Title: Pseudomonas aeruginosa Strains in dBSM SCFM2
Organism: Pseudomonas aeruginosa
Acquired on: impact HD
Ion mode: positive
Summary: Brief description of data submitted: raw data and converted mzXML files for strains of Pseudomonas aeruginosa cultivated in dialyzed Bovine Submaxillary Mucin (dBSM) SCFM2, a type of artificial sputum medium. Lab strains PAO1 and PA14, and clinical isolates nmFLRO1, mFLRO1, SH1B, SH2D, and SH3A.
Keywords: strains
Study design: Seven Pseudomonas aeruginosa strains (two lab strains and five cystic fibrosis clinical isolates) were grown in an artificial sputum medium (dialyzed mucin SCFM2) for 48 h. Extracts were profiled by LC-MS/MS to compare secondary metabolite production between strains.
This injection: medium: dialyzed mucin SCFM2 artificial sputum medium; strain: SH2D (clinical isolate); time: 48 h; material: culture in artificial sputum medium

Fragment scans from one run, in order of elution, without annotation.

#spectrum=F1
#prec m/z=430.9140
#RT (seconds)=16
mz	Abundance (%)
220.070	6
232.061	50
248.034	4
254.042	100
255.045	11
256.039	5
270.017	8
//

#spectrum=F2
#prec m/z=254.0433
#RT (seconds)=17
mz	Abundance (%)
84.080	11
98.059	25
112.916	6
116.992	7
121.085	5
125.070	49
135.001	11
154.074	16
162.056	8
167.117	48
195.113	100
209.072	10
254.041	21
//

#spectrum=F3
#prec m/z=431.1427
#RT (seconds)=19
mz	Abundance (%)
114.893	8
129.098	4
146.028	4
148.959	7
160.996	7
164.929	7
191.077	8
200.044	5
210.080	6
220.069	7
232.060	75
254.041	100
256.044	11
260.067	4
270.016	14
288.017	5
305.983	4
316.012	19
431.139	19
//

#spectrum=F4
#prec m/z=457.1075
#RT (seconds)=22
mz	Abundance (%)
232.063	11
248.035	100
254.045	10
//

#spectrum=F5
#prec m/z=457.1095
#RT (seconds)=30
mz	Abundance (%)
72.077	5
136.061	21
162.021	7
210.075	13
232.061	28
248.035	100
266.043	5
307.987	6
352.160	7
381.919	5
//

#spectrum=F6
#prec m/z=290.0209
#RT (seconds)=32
mz	Abundance (%)
98.061	6
128.105	8
144.992	11
232.060	100
254.042	33
//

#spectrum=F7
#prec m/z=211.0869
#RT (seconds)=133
mz	Abundance (%)
70.064	2
84.961	4
106.982	2
135.057	3
155.083	4
168.068	44
183.093	44
196.063	40
211.087	100
//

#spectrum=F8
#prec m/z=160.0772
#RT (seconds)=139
mz	Abundance (%)
73.936	5
111.982	7
118.066	17
144.047	18
160.076	100
//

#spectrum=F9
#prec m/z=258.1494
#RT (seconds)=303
mz	Abundance (%)
84.079	4
120.043	4
130.066	6
158.060	21
160.075	13
163.059	7
171.065	7
172.076	18
174.055	8
184.074	48
186.056	13
187.061	7
196.078	6
198.092	100
212.108	10
230.156	4
258.148	92
//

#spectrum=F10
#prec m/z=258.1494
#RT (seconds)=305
mz	Abundance (%)
104.049	5
132.044	12
144.043	8
159.069	38
166.064	7
172.076	29
184.074	39
186.053	19
198.092	100
213.111	11
216.120	6
240.140	9
258.150	91
//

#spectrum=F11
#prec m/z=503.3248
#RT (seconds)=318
mz	Abundance (%)
135.002	8
244.170	100
260.165	79
261.169	23
//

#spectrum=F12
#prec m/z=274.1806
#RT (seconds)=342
mz	Abundance (%)
106.085	4
144.044	6
159.067	56
162.056	29
172.073	19
186.091	20
200.102	5
256.165	7
274.178	100
//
